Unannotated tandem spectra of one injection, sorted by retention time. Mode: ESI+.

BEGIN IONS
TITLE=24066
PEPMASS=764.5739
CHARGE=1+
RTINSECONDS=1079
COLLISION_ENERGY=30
80.4572 5
83.6460 4
102.1275 100
111.8837 4
151.5065 4
164.7879 4
180.2710 4
196.0025 4
267.4057 4
END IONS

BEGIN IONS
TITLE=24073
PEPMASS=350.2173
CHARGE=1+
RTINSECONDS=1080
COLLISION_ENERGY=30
50.5578 85
77.8912 100
101.6718 83
217.6224 91
226.9993 96
260.7042 99
END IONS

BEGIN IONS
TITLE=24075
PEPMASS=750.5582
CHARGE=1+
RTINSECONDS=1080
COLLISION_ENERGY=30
88.1119 100
156.1907 2
184.0739 3
336.8810 2
452.3426 2
END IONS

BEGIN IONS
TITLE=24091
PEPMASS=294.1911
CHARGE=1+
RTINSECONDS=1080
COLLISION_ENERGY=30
52.2512 100
64.2618 94
166.9700 75
185.3287 90
END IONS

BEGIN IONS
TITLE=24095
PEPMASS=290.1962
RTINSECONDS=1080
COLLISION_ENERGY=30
60.0811 27
101.0597 31
160.9496 33
169.0863 100
185.1185 39
233.0463 30
273.1369 36
END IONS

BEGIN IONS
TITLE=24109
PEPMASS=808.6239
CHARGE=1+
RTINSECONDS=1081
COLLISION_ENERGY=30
89.9583 1
95.0842 1
109.1003 1
121.1001 1
180.0639 1
184.0720 1
196.0587 1
204.1003 1
210.0764 3
216.1009 1
232.0968 2
234.1108 1
246.1118 1
250.1075 4
264.1229 10
276.1206 1
332.1831 1
368.2211 2
400.2453 1
436.2843 2
446.3030 1
448.2845 1
468.3087 1
504.3470 2
514.3671 1
516.3481 1
536.3738 1
572.4078 2
640.4686 1
684.6343 1
708.5306 1
758.5864 9
759.5931 1
776.5969 57
777.6021 8
808.6232 100
END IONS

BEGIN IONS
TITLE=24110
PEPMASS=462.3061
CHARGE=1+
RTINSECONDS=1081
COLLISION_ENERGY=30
59.0603 48
88.1119 100
102.1277 71
132.8455 23
END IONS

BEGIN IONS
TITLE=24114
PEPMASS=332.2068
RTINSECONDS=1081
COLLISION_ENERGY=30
59.3686 37
88.1120 100
88.3713 38
90.6713 42
104.8524 36
316.9910 42
END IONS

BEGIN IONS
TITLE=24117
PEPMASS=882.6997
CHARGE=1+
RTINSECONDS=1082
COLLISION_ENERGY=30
98.0785 6
184.0730 5
214.7713 1
882.6986 100
END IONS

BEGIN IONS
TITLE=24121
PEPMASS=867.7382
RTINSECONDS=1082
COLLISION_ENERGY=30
146.9817 6
172.0973 6
184.0724 4
348.9930 3
684.6257 100
685.6238 14
718.4455 3
808.6186 74
809.6245 12
END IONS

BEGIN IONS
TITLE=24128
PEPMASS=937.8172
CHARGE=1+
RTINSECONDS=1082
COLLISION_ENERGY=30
102.9063 75
122.9212 89
132.5173 91
189.5263 94
193.4815 92
716.5344 100
END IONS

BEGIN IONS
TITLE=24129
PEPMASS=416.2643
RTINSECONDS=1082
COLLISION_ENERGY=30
88.1120 100
105.0509 22
119.0856 40
220.8100 19
END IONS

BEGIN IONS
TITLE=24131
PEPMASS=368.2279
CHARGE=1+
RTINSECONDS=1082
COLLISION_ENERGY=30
74.0135 89
79.9545 87
108.6157 92
209.8520 85
262.3846 100
END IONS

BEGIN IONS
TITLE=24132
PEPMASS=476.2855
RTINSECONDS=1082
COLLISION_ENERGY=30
59.0603 42
88.1119 100
102.1278 61
115.9053 32
179.2215 33
END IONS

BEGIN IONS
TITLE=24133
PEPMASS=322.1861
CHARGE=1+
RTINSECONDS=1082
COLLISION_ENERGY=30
75.9881 100
102.8958 91
164.0948 95
184.7822 84
213.9612 91
END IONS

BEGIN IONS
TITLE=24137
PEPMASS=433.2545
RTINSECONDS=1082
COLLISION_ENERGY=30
57.3668 27
59.0603 100
60.7559 30
88.1119 97
117.3114 28
123.4624 27
END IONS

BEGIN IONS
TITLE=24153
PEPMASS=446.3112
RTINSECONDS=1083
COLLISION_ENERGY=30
59.0604 31
88.1119 100
102.1278 30
426.9973 16
END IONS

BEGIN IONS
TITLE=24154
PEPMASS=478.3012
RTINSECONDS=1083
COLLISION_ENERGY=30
59.0601 3
88.1119 100
102.1278 2
354.7758 2
END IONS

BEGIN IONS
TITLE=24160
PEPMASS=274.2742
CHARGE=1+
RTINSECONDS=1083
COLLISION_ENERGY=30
101.0595 15
119.8741 14
166.9259 15
239.1274 23
257.9937 14
274.2734 100
END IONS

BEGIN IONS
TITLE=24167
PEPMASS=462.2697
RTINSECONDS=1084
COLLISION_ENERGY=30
53.3513 20
72.4579 22
77.1783 22
88.1119 100
102.1273 69
122.7462 22
123.0617 24
131.7131 23
134.1971 23
164.6017 28
END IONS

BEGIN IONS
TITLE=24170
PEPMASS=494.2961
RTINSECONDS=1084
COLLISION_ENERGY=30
59.0604 100
88.1121 90
102.1279 85
128.9061 63
END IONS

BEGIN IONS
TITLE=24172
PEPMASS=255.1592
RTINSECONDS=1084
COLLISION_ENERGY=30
72.9939 73
77.3289 82
99.0437 100
124.9482 78
132.4159 73
174.7304 74
END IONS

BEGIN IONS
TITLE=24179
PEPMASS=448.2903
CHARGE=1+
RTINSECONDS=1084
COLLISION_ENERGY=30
59.0603 18
88.1118 100
102.1271 15
140.0260 12
END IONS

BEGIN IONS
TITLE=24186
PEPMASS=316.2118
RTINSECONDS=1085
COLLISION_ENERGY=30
53.0194 58
88.1118 100
161.0680 56
163.8791 63
167.1538 60
198.8962 72
220.0014 61
316.2093 79
END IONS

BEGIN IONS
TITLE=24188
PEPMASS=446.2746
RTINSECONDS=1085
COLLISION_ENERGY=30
60.0804 16
88.1119 100
102.1276 31
179.9286 17
END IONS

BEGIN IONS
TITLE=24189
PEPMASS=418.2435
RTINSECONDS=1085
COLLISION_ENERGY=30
59.0602 32
73.0110 26
74.0965 44
88.1121 100
102.1284 34
102.1374 27
END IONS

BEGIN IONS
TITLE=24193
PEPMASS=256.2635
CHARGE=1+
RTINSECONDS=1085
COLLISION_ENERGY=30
50.5109 15
86.4089 13
194.0099 21
256.2627 100
END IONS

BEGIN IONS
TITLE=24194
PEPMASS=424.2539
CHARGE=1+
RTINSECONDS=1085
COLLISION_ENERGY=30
52.9493 64
84.9383 66
88.1123 74
89.0597 100
156.0481 73
239.1512 90
END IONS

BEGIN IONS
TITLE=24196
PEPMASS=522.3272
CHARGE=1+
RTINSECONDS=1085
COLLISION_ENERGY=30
56.4204 32
88.1121 100
163.3841 31
217.1104 30
221.1214 32
END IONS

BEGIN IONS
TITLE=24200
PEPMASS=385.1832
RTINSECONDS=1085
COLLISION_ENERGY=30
88.1118 89
97.0649 86
102.1270 68
109.0646 100
134.0816 42
235.9541 41
294.7130 42
303.8090 41
END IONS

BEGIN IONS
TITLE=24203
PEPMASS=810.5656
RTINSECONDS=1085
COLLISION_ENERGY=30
89.9590 6
90.0704 9
120.0580 8
123.1169 11
166.1596 10
184.0731 15
202.1062 7
204.1035 7
210.0750 7
250.1074 6
264.1224 19
264.2671 6
265.1273 10
325.7193 5
368.3507 26
759.5957 10
760.5908 16
777.6010 85
778.6027 100
792.0818 10
792.5677 11
END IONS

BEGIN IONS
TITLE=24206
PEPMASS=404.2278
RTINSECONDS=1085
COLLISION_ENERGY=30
63.7065 20
66.4779 22
88.1118 100
95.6952 19
162.3265 27
END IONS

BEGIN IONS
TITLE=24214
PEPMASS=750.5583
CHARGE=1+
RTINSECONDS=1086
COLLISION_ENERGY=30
88.1119 100
155.0656 3
178.8531 3
448.3479 8
512.1641 3
654.3774 3
705.5034 4
750.5552 19
END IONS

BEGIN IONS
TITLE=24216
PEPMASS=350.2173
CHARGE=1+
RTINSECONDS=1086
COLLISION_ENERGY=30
56.9132 86
65.0122 97
121.1046 100
309.7813 81
END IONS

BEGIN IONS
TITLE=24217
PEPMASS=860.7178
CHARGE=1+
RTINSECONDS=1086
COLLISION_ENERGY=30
122.8701 42
184.0742 45
268.2652 39
339.2632 36
424.6674 33
680.6595 100
END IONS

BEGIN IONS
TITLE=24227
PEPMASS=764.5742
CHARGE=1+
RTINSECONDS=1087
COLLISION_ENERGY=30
88.1123 5
102.1275 100
396.7094 6
419.9369 6
478.9618 6
749.0269 6
END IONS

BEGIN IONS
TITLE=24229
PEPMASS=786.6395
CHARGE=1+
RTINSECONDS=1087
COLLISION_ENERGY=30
95.9446 31
184.0734 100
406.7073 24
625.7325 30
END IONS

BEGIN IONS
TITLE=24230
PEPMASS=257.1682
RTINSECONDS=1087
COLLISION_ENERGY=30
56.4777 15
74.4989 17
80.1801 15
112.6517 20
257.1686 100
END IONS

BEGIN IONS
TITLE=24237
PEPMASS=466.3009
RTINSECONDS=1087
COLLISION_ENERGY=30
88.1120 100
308.2013 47
381.3900 41
436.9800 39
END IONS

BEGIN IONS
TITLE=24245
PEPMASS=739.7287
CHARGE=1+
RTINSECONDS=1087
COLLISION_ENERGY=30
88.1120 100
114.0429 5
END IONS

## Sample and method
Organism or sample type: Caenorhabditis elegans
Acquired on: Thermo Orbitrap ID-X Tribrid
Sample: medium: NGM plates with OP50, 51 mM NaCl; time: day 1 adult; method: positive mode lipidomics, C18; material: whole worms (day 1 adults); genotype: osm-8(dr170) ptr-23(dr180) double mutant; chromatography: Reversed phase; Thermo Accucore Vanquish C18+ UHPLC (100 x 2.1mm, 1.5um)
Dataset: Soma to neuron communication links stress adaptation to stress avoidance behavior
